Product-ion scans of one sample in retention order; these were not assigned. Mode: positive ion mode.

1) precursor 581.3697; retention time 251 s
ms2 <- data.frame(masses = c(285.1597, 299.1728, 300.1828, 394.2061, 422.2438, 423.2499, 424.2596, 425.2552, 547.3220, 549.3486),
  heights = c(17, 35, 49, 16, 100, 54, 97, 16, 18, 42))

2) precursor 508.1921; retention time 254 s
ms2 <- data.frame(masses = c(133.0647, 134.0625, 153.0530, 165.0545, 166.0549, 210.1337, 232.0983, 285.1118, 286.1169, 303.1247),
  heights = c(52, 9, 8, 100, 11, 8, 8, 60, 16, 18))

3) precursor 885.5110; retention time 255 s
ms2 <- data.frame(masses = c(155.0663, 180.1009, 343.1609, 468.2488, 469.2490, 581.3372, 593.3323, 594.3337, 760.4231, 885.5117),
  heights = c(8, 9, 13, 27, 7, 8, 27, 12, 23, 100))

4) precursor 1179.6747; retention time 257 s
ms2 <- data.frame(masses = c(201.1618, 391.3014, 409.3120, 419.2920, 435.2888, 437.3026, 453.3015, 455.3158, 456.3221, 481.2955),
  heights = c(34, 51, 38, 29, 29, 95, 60, 100, 31, 59))

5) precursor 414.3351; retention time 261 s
ms2 <- data.frame(masses = c(112.0762, 122.0962, 143.0864, 179.0680, 180.1146, 255.2142, 305.1765, 339.2279, 412.3082, 414.3314),
  heights = c(56, 9, 8, 8, 7, 8, 7, 7, 21, 100))

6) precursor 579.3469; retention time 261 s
ms2 <- data.frame(masses = c(255.1493, 315.1716, 329.1855, 330.1906, 422.2438, 423.2445, 455.2793, 456.2832, 547.3252, 548.3292),
  heights = c(22, 14, 79, 13, 100, 35, 31, 11, 26, 19))

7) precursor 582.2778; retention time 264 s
ms2 <- data.frame(masses = c(136.1105, 239.1538, 255.1479, 422.2443, 423.2463, 428.1933, 522.2549, 539.2656, 558.0189, 582.2777),
  heights = c(7, 7, 11, 11, 10, 8, 6, 20, 9, 100))

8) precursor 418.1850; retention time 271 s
ms2 <- data.frame(masses = c(119.0499, 130.0642, 230.1207, 243.0880, 244.0953, 245.1001, 287.1145, 289.1306, 290.1293, 295.1400),
  heights = c(4, 23, 11, 4, 100, 19, 6, 47, 8, 5))

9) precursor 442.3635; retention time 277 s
ms2 <- data.frame(masses = c(109.1010, 119.0853, 135.0807, 175.1126, 289.1179, 311.1422, 320.2127, 331.2168, 339.2126, 442.3642),
  heights = c(7, 12, 6, 9, 8, 8, 6, 8, 7, 100))

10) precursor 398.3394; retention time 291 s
ms2 <- data.frame(masses = c(98.0962, 398.3409),
  heights = c(1, 100))

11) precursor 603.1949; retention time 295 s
ms2 <- data.frame(masses = c(178.0895, 289.1492, 315.0488, 406.0928, 407.0963, 478.1103, 479.1203, 480.1284, 481.1219, 603.1961),
  heights = c(8, 10, 10, 66, 10, 20, 100, 64, 15, 23))

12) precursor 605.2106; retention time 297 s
ms2 <- data.frame(masses = c(315.0515, 406.0910, 479.1202, 480.1291, 481.1317, 482.1338, 605.2141),
  heights = c(13, 4, 4, 100, 25, 4, 7))

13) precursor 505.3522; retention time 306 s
ms2 <- data.frame(masses = c(241.1707, 255.1849, 256.1921, 257.1974, 362.1490, 366.2534, 380.2677, 381.2760, 382.2865, 505.3506),
  heights = c(12, 100, 100, 17, 4, 5, 18, 28, 10, 23))

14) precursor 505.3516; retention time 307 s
ms2 <- data.frame(masses = c(241.1667, 255.1852, 256.1915, 257.1979, 380.2694, 381.2751, 382.2737, 503.3295, 505.3523),
  heights = c(6, 79, 100, 28, 15, 29, 11, 7, 18))

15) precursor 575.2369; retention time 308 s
ms2 <- data.frame(masses = c(165.0189, 312.0858, 330.0971, 331.0978, 449.1430, 450.1561, 451.1574, 452.1653, 572.0178, 575.2407),
  heights = c(7, 7, 100, 16, 9, 92, 33, 7, 9, 8))

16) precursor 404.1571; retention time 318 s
ms2 <- data.frame(masses = c(107.0857, 117.9606, 149.0970, 153.0944, 259.0880, 260.0903, 277.0981, 278.0977, 305.0924, 349.1933),
  heights = c(6, 6, 11, 5, 100, 19, 78, 15, 26, 7))

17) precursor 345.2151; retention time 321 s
ms2 <- data.frame(masses = c(146.0596, 147.0544, 184.0724, 185.0715, 187.0876, 206.0702, 219.0780, 284.2013, 285.1967, 345.2182),
  heights = c(28, 21, 28, 19, 21, 28, 25, 35, 100, 31))

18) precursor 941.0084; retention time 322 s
ms2 <- data.frame(masses = c(129.1015, 181.0973, 187.1075, 188.1099, 209.0919, 242.1857, 298.1389, 316.1490, 499.2889, 646.3500),
  heights = c(15, 4, 100, 10, 13, 5, 9, 6, 7, 4))

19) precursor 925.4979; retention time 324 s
ms2 <- data.frame(masses = c(129.1034, 187.1078, 188.1115, 209.0894, 298.1378, 428.2534, 465.1595, 499.2889, 612.3806, 922.0158),
  heights = c(13, 100, 8, 8, 9, 5, 4, 11, 4, 4))

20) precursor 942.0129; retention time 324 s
ms2 <- data.frame(masses = c(129.1014, 187.1078, 188.1104, 209.0921, 298.1408, 316.1499, 499.2883),
  heights = c(12, 100, 11, 13, 5, 6, 6))

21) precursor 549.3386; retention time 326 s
ms2 <- data.frame(masses = c(134.0945, 150.0906, 180.1010, 181.1011, 215.1303, 257.1637, 299.1779, 494.0045, 547.3630, 549.3309),
  heights = c(29, 5, 100, 10, 5, 41, 7, 6, 16, 8))

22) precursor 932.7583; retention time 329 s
ms2 <- data.frame(masses = c(86.0960, 129.1027, 187.1075, 188.1134, 209.0928, 242.1855, 298.1425, 316.1505, 428.2561, 499.2901),
  heights = c(5, 14, 100, 8, 11, 7, 8, 7, 4, 5))

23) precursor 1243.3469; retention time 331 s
ms2 <- data.frame(masses = c(129.1013, 155.0708, 187.1080, 188.1122, 298.1366, 316.1489, 499.2843, 650.2738, 651.2813, 652.2823),
  heights = c(26, 21, 100, 15, 14, 30, 18, 19, 61, 15))

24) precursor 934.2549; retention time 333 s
ms2 <- data.frame(masses = c(129.1033, 181.0974, 187.1074, 188.1123, 209.0896, 242.1846, 298.1407, 499.2910),
  heights = c(11, 4, 100, 9, 10, 5, 6, 7))

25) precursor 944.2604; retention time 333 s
ms2 <- data.frame(masses = c(104.0714, 129.1000, 187.1070, 201.1232, 202.1265, 209.0905, 300.1602, 312.1576, 330.1592, 833.4310),
  heights = c(6, 14, 5, 100, 20, 7, 5, 7, 8, 5))

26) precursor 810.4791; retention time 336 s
ms2 <- data.frame(masses = c(155.0676, 178.0844, 196.0974, 205.1917, 354.1183, 355.1215, 372.1301, 374.1359, 439.3493, 810.4775),
  heights = c(7, 12, 23, 8, 100, 18, 28, 7, 7, 43))

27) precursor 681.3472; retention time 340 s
ms2 <- data.frame(masses = c(216.0581, 243.0886, 279.1205, 288.2887, 377.1481, 378.1517, 379.1575, 380.1609, 563.2687, 622.0195),
  heights = c(4, 28, 4, 4, 27, 100, 24, 5, 9, 4))

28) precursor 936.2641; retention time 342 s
ms2 <- data.frame(masses = c(129.1013, 155.0725, 201.1225, 202.1225, 312.1554, 387.1304, 499.2818, 501.3129, 599.2992, 612.3705),
  heights = c(19, 13, 100, 14, 7, 7, 8, 6, 6, 6))

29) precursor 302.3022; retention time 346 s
ms2 <- data.frame(masses = c(97.0992, 106.0859, 123.0297, 130.0791, 175.0119, 189.1590, 258.2769, 284.2942, 285.2949, 302.3041),
  heights = c(4, 13, 3, 4, 3, 4, 4, 15, 9, 100))

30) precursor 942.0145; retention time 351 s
ms2 <- data.frame(masses = c(155.0713, 272.0687, 290.0789, 359.1369, 387.1326, 388.1397, 472.2216, 500.2213, 501.2119, 613.3036),
  heights = c(18, 17, 49, 20, 77, 16, 18, 100, 22, 46))

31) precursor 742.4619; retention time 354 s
ms2 <- data.frame(masses = c(308.1237, 457.3288, 458.3380, 459.3439),
  heights = c(14, 100, 23, 6))

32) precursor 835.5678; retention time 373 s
ms2 <- data.frame(masses = c(313.2134, 331.2281, 332.2288, 409.2715, 427.2820, 428.2924, 445.2943, 446.2988, 447.2989, 448.2531),
  heights = c(6, 29, 10, 13, 25, 8, 100, 44, 7, 11))

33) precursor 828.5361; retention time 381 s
ms2 <- data.frame(masses = c(216.0633, 268.2664, 299.2576, 300.2608, 379.2243, 422.2680, 423.2699, 440.2763, 441.2812),
  heights = c(7, 6, 100, 22, 11, 20, 5, 58, 10))

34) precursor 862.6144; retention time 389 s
ms2 <- data.frame(masses = c(191.1778, 216.0628, 268.2673, 299.2586, 300.2590, 379.2220, 422.2652, 423.2767, 440.2774, 441.2838),
  heights = c(5, 8, 7, 100, 24, 12, 19, 6, 66, 11))

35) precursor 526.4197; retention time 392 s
ms2 <- data.frame(masses = c(114.0906, 130.0882, 256.2636, 322.3097, 323.3157, 367.3332, 385.3418, 386.3477, 444.2003, 526.4197),
  heights = c(32, 44, 15, 81, 28, 13, 100, 43, 11, 78))

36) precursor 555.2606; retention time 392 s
ms2 <- data.frame(masses = c(136.1095, 165.0922, 167.0722, 180.1011, 442.3633, 516.3856, 517.3946, 518.3890, 535.4197, 555.2599),
  heights = c(9, 17, 13, 14, 7, 35, 20, 13, 9, 100))

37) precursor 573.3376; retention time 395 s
ms2 <- data.frame(masses = c(148.0723, 202.0842, 203.0872, 313.2689, 315.1670, 327.1688, 514.3854, 531.2631, 549.2716, 573.3363),
  heights = c(26, 100, 22, 20, 78, 44, 31, 22, 25, 28))

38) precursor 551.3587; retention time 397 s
ms2 <- data.frame(masses = c(136.1122, 165.0899, 180.1019, 181.1022, 259.1788, 299.1778, 300.1805, 426.2720, 548.2971, 549.3036),
  heights = c(39, 11, 100, 12, 23, 12, 16, 14, 18, 17))

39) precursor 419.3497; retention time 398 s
ms2 <- data.frame(masses = c(110.0719, 201.0831, 242.1088, 256.1257, 270.1393, 284.1564, 342.1592, 344.1743),
  heights = c(4, 6, 9, 9, 100, 25, 11, 9))

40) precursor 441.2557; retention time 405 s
ms2 <- data.frame(masses = c(98.9838, 155.0103, 156.0108, 189.1638, 357.2798),
  heights = c(52, 100, 5, 5, 11))

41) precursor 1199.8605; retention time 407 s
ms2 <- data.frame(masses = c(415.2813, 416.2847, 433.2917, 807.5735, 808.5778),
  heights = c(100, 25, 4, 11, 5))

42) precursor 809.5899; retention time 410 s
ms2 <- data.frame(masses = c(145.0592, 312.2522, 313.2590, 399.2841, 413.2655, 414.2671, 415.2809, 416.2829, 417.2903),
  heights = c(4, 17, 6, 11, 14, 13, 100, 27, 6))

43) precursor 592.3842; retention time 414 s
ms2 <- data.frame(masses = c(157.0980, 182.0929, 199.1187, 217.1297, 218.1339, 243.0826, 261.0993, 288.1229, 320.1378, 592.3890),
  heights = c(6, 13, 18, 100, 9, 6, 6, 10, 8, 43))

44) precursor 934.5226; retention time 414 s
ms2 <- data.frame(masses = c(274.0847, 343.1437, 371.1377, 456.2243, 483.2489, 484.2227, 485.2249, 542.3223, 543.3213, 597.3077),
  heights = c(29, 26, 93, 32, 38, 100, 28, 69, 25, 52))

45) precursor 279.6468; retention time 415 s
ms2 <- data.frame(masses = c(104.1064, 124.9998, 136.9300, 154.9417, 162.9454, 172.9550, 184.0733, 190.9634, 192.9579, 216.9800),
  heights = c(43, 21, 19, 26, 19, 21, 100, 15, 16, 30))

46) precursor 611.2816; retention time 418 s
ms2 <- data.frame(masses = c(109.0639, 151.0755, 156.0765, 221.1086, 249.1009, 267.1015, 449.1891, 552.2737, 609.3354, 611.2876),
  heights = c(3, 5, 4, 3, 6, 5, 3, 5, 4, 100))

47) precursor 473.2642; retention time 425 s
ms2 <- data.frame(masses = c(165.0925, 195.0041, 201.1647, 228.9792, 308.9439, 313.2723, 364.9667, 415.2172, 433.2328, 449.1984),
  heights = c(14, 18, 13, 14, 27, 60, 15, 12, 100, 37))

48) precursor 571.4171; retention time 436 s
ms2 <- data.frame(masses = c(112.0774, 135.0441, 201.0532, 202.0579, 209.0761, 286.1436, 287.1456, 297.2049, 298.2067, 299.2029),
  heights = c(5, 8, 81, 15, 6, 64, 11, 100, 20, 7))

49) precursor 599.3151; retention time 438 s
ms2 <- data.frame(masses = c(98.9826, 109.0998, 155.0088, 261.0377, 265.2579, 339.2882, 340.2934),
  heights = c(6, 5, 11, 5, 4, 100, 22))

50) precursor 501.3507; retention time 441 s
ms2 <- data.frame(masses = c(86.0977, 184.0736, 185.0751, 186.0772, 315.2808, 337.2693, 499.2919, 499.3396, 499.3723, 501.3554),
  heights = c(6, 73, 43, 29, 6, 17, 7, 11, 9, 100))

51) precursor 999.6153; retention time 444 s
ms2 <- data.frame(masses = c(187.1475, 201.1636, 235.1319, 391.2989, 419.2928, 435.2879, 437.3036, 438.3117, 455.3149, 481.2946),
  heights = c(42, 44, 59, 33, 22, 22, 100, 22, 32, 38))

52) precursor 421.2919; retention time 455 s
ms2 <- data.frame(masses = c(95.0846, 109.0983, 147.1177, 159.1233, 163.1472, 165.0887, 173.1305, 189.1583, 419.2767, 421.2929),
  heights = c(8, 14, 7, 7, 7, 6, 9, 7, 11, 100))

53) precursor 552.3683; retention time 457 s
ms2 <- data.frame(masses = c(121.1030, 123.1177, 151.0756, 152.0801, 165.0878, 177.0895, 191.1080, 205.1229, 259.1614, 413.3405),
  heights = c(6, 7, 100, 12, 6, 18, 45, 6, 7, 22))

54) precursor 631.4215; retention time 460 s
ms2 <- data.frame(masses = c(317.1761, 318.1816, 335.1886, 336.1898, 353.1986),
  heights = c(35, 5, 100, 22, 44))

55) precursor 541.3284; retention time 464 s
ms2 <- data.frame(masses = c(104.1079, 146.9812, 161.1049, 165.0894, 184.0734, 205.1238, 339.2857, 475.2125, 485.2656, 504.3459),
  heights = c(54, 33, 8, 28, 14, 8, 20, 8, 100, 14))

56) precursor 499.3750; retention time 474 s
ms2 <- data.frame(masses = c(123.0428, 165.0947, 184.0741, 337.2698, 385.3017, 415.3154, 469.3619, 497.3223, 497.3660, 499.3766),
  heights = c(5, 4, 7, 32, 6, 15, 17, 4, 11, 100))

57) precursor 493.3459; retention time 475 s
ms2 <- data.frame(masses = c(121.1016, 145.0998, 149.0941, 165.0905, 166.0957, 177.0908, 203.1063, 205.1234, 206.1300, 353.3035),
  heights = c(14, 10, 13, 100, 11, 11, 16, 22, 10, 25))

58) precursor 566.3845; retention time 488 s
ms2 <- data.frame(masses = c(165.0907, 166.0937, 191.1069, 205.1216, 426.3470, 427.3560),
  heights = c(100, 11, 4, 6, 4, 14))

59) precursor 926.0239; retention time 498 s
ms2 <- data.frame(masses = c(171.1104, 274.0859, 371.1357, 372.1401, 456.2277, 484.2223, 485.2263, 597.3060, 598.3014, 668.3433),
  heights = c(20, 20, 84, 35, 40, 100, 33, 65, 22, 33))

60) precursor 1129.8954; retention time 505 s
ms2 <- data.frame(masses = c(163.1478, 177.1640, 209.1527, 223.1700, 245.2275, 323.2746, 341.2828, 342.2856, 359.2936, 360.2970),
  heights = c(5, 5, 6, 5, 6, 13, 22, 7, 100, 21))

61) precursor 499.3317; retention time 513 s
ms2 <- data.frame(masses = c(98.9822, 165.0915, 184.0700, 327.2895, 335.2584, 336.2560, 337.2748, 451.2763, 497.3648, 499.3387),
  heights = c(14, 11, 11, 31, 31, 12, 26, 12, 30, 100))

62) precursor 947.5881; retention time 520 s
ms2 <- data.frame(masses = c(155.0734, 230.0499, 247.0611, 375.2367, 468.2245, 470.3583, 501.3506, 517.2938, 644.0128, 947.5899),
  heights = c(3, 3, 3, 3, 3, 3, 3, 8, 3, 100))

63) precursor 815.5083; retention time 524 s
ms2 <- data.frame(masses = c(176.9951, 184.0755, 253.0714, 291.2327, 477.2843, 516.2520, 517.2873, 518.2966, 519.3117, 815.5135),
  heights = c(1, 1, 1, 1, 1, 1, 4, 2, 1, 100))

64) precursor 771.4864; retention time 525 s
ms2 <- data.frame(masses = c(165.0877, 184.0734, 351.1697, 351.2498, 477.2815, 502.2358, 506.3691, 583.3853, 590.4241, 771.4866),
  heights = c(1, 1, 1, 2, 1, 1, 1, 1, 1, 100))

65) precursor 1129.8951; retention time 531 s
ms2 <- data.frame(masses = c(323.2727, 341.2831, 359.2936, 360.2970),
  heights = c(5, 14, 100, 25))

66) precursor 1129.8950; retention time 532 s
ms2 <- data.frame(masses = c(323.2726, 341.2830, 359.2937, 360.2973),
  heights = c(5, 14, 100, 24))

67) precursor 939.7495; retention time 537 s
ms2 <- data.frame(masses = c(339.2202, 357.2306, 358.2348, 375.2414, 639.4862, 640.4898, 641.4933),
  heights = c(22, 48, 9, 8, 100, 37, 7))

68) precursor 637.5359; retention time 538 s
ms2 <- data.frame(masses = c(321.2090, 323.2553, 324.2591, 337.2704, 338.2748, 339.2208, 340.2249, 357.2306, 358.2340, 375.2414),
  heights = c(8, 50, 8, 100, 21, 39, 5, 36, 4, 7))

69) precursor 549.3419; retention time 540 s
ms2 <- data.frame(masses = c(180.1018, 229.1673, 255.1481, 257.1648, 258.1677, 422.2432, 423.2502),
  heights = c(16, 5, 8, 100, 18, 16, 5))

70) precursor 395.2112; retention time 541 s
ms2 <- data.frame(masses = c(128.9635, 189.0096, 199.0289, 229.0432, 241.0486, 257.0457, 259.0633, 335.1623, 337.1805, 355.1982),
  heights = c(12, 15, 13, 14, 22, 14, 100, 13, 17, 12))

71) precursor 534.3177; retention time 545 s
ms2 <- data.frame(masses = c(187.1465, 191.1058, 217.1903, 294.0007, 356.2596, 374.2635, 495.3385, 517.3123, 531.3441, 534.3224),
  heights = c(8, 8, 7, 8, 13, 12, 7, 9, 8, 100))

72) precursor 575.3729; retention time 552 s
ms2 <- data.frame(masses = c(207.0590, 261.1373, 353.2317, 508.2640, 513.2599, 517.2903, 517.3725, 518.3734, 573.3314, 575.3762),
  heights = c(1, 1, 1, 1, 1, 1, 12, 1, 1, 100))

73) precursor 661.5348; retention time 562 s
ms2 <- data.frame(masses = c(321.2389, 322.2428, 363.2849),
  heights = c(100, 20, 14))

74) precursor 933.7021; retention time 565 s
ms2 <- data.frame(masses = c(337.2043, 355.2148, 356.2189, 373.2254, 635.4550, 636.4582, 637.4620),
  heights = c(9, 26, 5, 5, 100, 37, 8))

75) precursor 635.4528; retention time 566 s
ms2 <- data.frame(masses = c(321.2404, 337.2039, 338.2083, 355.2157, 356.2180, 373.2242, 635.4568),
  heights = c(22, 31, 7, 100, 17, 18, 11))

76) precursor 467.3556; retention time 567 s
ms2 <- data.frame(masses = c(141.1297, 165.0906, 166.0938, 337.2054, 338.2093, 355.2152, 356.2195, 373.2260, 374.2308),
  heights = c(5, 36, 14, 32, 7, 100, 23, 22, 8))

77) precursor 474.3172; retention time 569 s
ms2 <- data.frame(masses = c(132.0442, 134.0591, 153.0421, 160.0383, 178.0497, 179.0542, 196.0601, 197.0636, 355.2146),
  heights = c(4, 10, 4, 25, 68, 8, 100, 12, 6))

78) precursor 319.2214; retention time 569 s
ms2 <- data.frame(masses = c(119.0831, 133.1026, 135.0805, 137.0949, 147.1181, 165.0906, 166.0957, 191.1047, 211.0633, 211.1110),
  heights = c(8, 8, 5, 25, 6, 100, 11, 8, 7, 6))

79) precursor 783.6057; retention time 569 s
ms2 <- data.frame(masses = c(321.2421, 321.2748, 483.3427, 484.3520, 485.3595, 486.3611, 487.3715),
  heights = c(4, 7, 5, 46, 100, 27, 6))

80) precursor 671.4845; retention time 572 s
ms2 <- data.frame(masses = c(321.2402, 373.2343, 374.2373),
  heights = c(17, 100, 25))

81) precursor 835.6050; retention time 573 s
ms2 <- data.frame(masses = c(373.2350, 484.3536, 485.3592, 486.3636, 573.4832, 574.4868),
  heights = c(19, 12, 100, 30, 10, 4))

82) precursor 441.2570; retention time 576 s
ms2 <- data.frame(masses = c(149.0932, 165.0905, 177.0938, 187.0368, 188.0383, 189.0899, 203.1040, 205.1238, 229.1928, 439.3076),
  heights = c(11, 100, 11, 24, 6, 8, 8, 12, 7, 8))

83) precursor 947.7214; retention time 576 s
ms2 <- data.frame(masses = c(484.3510, 485.3582, 486.3613, 487.3687),
  heights = c(89, 100, 23, 4))

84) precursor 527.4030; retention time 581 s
ms2 <- data.frame(masses = c(98.9749, 189.1217, 198.1274, 210.1345, 335.2244, 358.2646, 358.7646, 359.2608, 377.2361, 378.2339),
  heights = c(32, 100, 42, 7, 10, 29, 17, 7, 42, 9))

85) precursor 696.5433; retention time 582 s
ms2 <- data.frame(masses = c(189.1212, 198.1267, 358.2628, 358.7644, 359.2668, 361.2706, 362.2742, 377.2333),
  heights = c(15, 12, 40, 22, 5, 100, 7, 7))

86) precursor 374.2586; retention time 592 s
ms2 <- data.frame(masses = c(91.0500, 131.0023, 149.0089, 167.0220, 223.0488, 263.2366, 319.1927, 320.1985, 337.2041, 338.2091),
  heights = c(6, 42, 17, 12, 7, 8, 47, 12, 100, 20))

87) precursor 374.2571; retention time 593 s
ms2 <- data.frame(masses = c(107.0845, 109.1021, 131.0002, 149.0132, 263.2408, 319.1923, 320.1980, 337.2024, 338.2053, 360.2168),
  heights = c(8, 11, 39, 19, 9, 61, 10, 100, 27, 8))

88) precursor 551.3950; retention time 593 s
ms2 <- data.frame(masses = c(131.0014, 135.1186, 149.0130, 197.1170, 263.2379, 319.1958, 337.2051, 338.2083, 374.2573, 393.2331),
  heights = c(22, 11, 11, 24, 14, 41, 100, 15, 16, 13))

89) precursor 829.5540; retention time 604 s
ms2 <- data.frame(masses = c(151.0722, 191.1035, 277.2139, 426.2737, 427.2796, 428.2870, 471.3376, 573.4861, 574.3237, 829.5524),
  heights = c(6, 5, 8, 100, 100, 25, 7, 11, 6, 32))

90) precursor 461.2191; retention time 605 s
ms2 <- data.frame(masses = c(137.0957, 164.0833, 165.0904, 166.0937, 177.0899, 179.0673, 205.1203, 426.3473, 442.3395),
  heights = c(6, 9, 100, 11, 4, 11, 6, 5, 6))

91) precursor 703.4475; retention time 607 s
ms2 <- data.frame(masses = c(156.0471, 161.1314, 183.1558, 184.0748, 229.1542, 230.1582, 332.1595, 375.2534),
  heights = c(4, 5, 7, 14, 100, 16, 5, 12))

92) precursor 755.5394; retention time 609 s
ms2 <- data.frame(masses = c(375.2501, 376.2549, 403.2806, 404.2876, 592.4370, 593.4377, 610.4391),
  heights = c(100, 20, 41, 9, 28, 19, 10))

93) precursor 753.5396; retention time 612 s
ms2 <- data.frame(masses = c(165.0923, 375.2498, 376.2495, 399.2504, 403.2831, 592.4361, 593.4402, 594.4478, 610.4429, 611.4466),
  heights = c(8, 72, 9, 9, 32, 100, 41, 9, 20, 9))

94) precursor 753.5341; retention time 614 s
ms2 <- data.frame(masses = c(375.2520, 403.2786, 592.4329, 593.4407, 594.4400, 608.4275, 609.4216, 610.4435, 611.4482, 717.5153),
  heights = c(39, 24, 100, 30, 13, 15, 7, 28, 13, 13))

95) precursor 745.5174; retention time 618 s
ms2 <- data.frame(masses = c(375.2495, 376.2531, 393.2628),
  heights = c(100, 21, 27))

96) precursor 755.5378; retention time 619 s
ms2 <- data.frame(masses = c(375.2497, 376.2531, 401.2671, 403.2812, 404.2843),
  heights = c(100, 24, 12, 64, 17))

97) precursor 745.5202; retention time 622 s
ms2 <- data.frame(masses = c(365.3020, 375.2494, 376.2545, 393.2609, 394.2622, 401.2650, 403.2828, 404.2847, 405.2976, 406.3008),
  heights = c(12, 100, 22, 91, 26, 12, 24, 8, 58, 8))

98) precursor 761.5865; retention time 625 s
ms2 <- data.frame(masses = c(184.0741, 379.2809, 380.2834, 393.2602, 401.2648, 402.2694, 403.2805, 404.2820, 405.2975, 406.2999),
  heights = c(7, 100, 24, 6, 4, 5, 11, 5, 67, 14))

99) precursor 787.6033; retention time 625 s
ms2 <- data.frame(masses = c(184.0753, 401.2655, 402.2734, 403.2791, 405.2977, 406.2979, 433.2890),
  heights = c(7, 7, 4, 11, 100, 21, 5))

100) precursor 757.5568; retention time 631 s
ms2 <- data.frame(masses = c(379.2810, 380.2850, 401.2658, 402.2693),
  heights = c(23, 5, 100, 25))

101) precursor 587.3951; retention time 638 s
ms2 <- data.frame(masses = c(209.1193, 218.1249, 333.2104, 357.2062, 361.2024, 375.2199, 376.2220, 398.2581, 399.2164, 417.2335),
  heights = c(100, 40, 20, 21, 13, 53, 15, 22, 18, 19))

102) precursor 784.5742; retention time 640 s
ms2 <- data.frame(masses = c(401.2658, 402.2693, 403.2721, 404.2765, 405.2963, 406.3015),
  heights = c(100, 60, 26, 4, 22, 5))

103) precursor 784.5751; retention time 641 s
ms2 <- data.frame(masses = c(401.2655, 402.2688, 403.2716, 405.2968, 406.3013),
  heights = c(100, 40, 14, 29, 6))

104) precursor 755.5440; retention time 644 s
ms2 <- data.frame(masses = c(377.2654, 379.2803, 401.2663, 402.2702),
  heights = c(16, 5, 100, 21))

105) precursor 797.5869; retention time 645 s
ms2 <- data.frame(masses = c(277.2128, 377.2649, 379.2820, 380.2843, 439.2824, 440.2892, 441.2958, 442.2988),
  heights = c(10, 5, 24, 6, 5, 100, 49, 13))

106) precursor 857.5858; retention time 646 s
ms2 <- data.frame(masses = c(277.2111, 401.2631, 438.2655, 440.2911, 441.2941, 442.3039, 463.2810, 481.3655, 497.3664, 499.3421),
  heights = c(7, 10, 6, 100, 40, 7, 7, 8, 6, 11))

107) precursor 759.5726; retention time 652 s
ms2 <- data.frame(masses = c(377.2658, 378.2698, 379.2812, 405.2968, 406.3006),
  heights = c(46, 11, 12, 100, 21))

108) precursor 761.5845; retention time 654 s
ms2 <- data.frame(masses = c(377.2657, 378.2680, 379.2810, 380.2845, 405.2970, 406.3009),
  heights = c(21, 5, 17, 4, 100, 24))

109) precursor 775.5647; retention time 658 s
ms2 <- data.frame(masses = c(377.2696, 379.2796, 380.2851, 401.2650, 416.3132, 419.2764, 420.2823, 421.2799),
  heights = c(6, 34, 10, 4, 4, 100, 24, 6))

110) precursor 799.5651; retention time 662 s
ms2 <- data.frame(masses = c(403.2808, 404.2861, 419.2757, 420.2799),
  heights = c(33, 9, 100, 24))

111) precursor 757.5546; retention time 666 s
ms2 <- data.frame(masses = c(377.2655, 378.2680, 403.2813, 404.2851),
  heights = c(46, 12, 100, 23))

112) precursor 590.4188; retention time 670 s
ms2 <- data.frame(masses = c(210.1275, 219.1326, 321.2777, 359.2250, 360.2285, 377.2354, 400.2736, 400.7729, 401.2330, 419.2448),
  heights = c(78, 22, 28, 100, 23, 52, 20, 16, 42, 18))

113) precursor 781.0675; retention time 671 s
ms2 <- data.frame(masses = c(210.1274, 400.2732, 400.7749, 403.2810, 404.2843),
  heights = c(6, 17, 9, 100, 15))

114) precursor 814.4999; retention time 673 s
ms2 <- data.frame(masses = c(332.1798, 333.1872, 364.1680, 374.1893, 375.1980, 376.2002, 417.2086, 434.2152, 435.2186, 437.2073),
  heights = c(37, 9, 9, 34, 100, 19, 33, 8, 24, 8))

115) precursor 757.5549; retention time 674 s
ms2 <- data.frame(masses = c(377.2657, 378.2688, 403.2813, 404.2841),
  heights = c(80, 18, 100, 26))

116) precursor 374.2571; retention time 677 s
ms2 <- data.frame(masses = c(113.0580, 121.0645, 125.0197, 138.0938, 173.0158, 181.0218, 295.2660, 351.2199, 352.2239, 369.2279),
  heights = c(100, 65, 13, 13, 14, 12, 43, 28, 14, 13))

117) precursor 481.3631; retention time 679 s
ms2 <- data.frame(masses = c(110.1015, 165.0899, 237.1124, 255.2346, 256.2665, 291.1600, 350.1984, 479.3105, 479.3501, 481.3652),
  heights = c(6, 7, 7, 10, 13, 8, 7, 10, 7, 100))

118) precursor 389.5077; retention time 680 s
ms2 <- data.frame(masses = c(95.0847, 108.0432, 109.1012, 110.0604, 136.0392, 154.0479, 164.0339, 239.2375, 348.2860, 374.2671),
  heights = c(5, 25, 4, 5, 100, 6, 5, 4, 8, 17))

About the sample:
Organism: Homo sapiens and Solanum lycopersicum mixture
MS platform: maXis
Preparation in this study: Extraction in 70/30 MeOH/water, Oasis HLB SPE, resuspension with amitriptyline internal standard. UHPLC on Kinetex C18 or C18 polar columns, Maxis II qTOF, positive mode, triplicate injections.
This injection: material: mixture of human serum (NIST SRM 1950), human fecal extracts and tomato seedling extract; serum percent: 0; extract: 70/30 methanol/water, SPE Oasis HLB
Study: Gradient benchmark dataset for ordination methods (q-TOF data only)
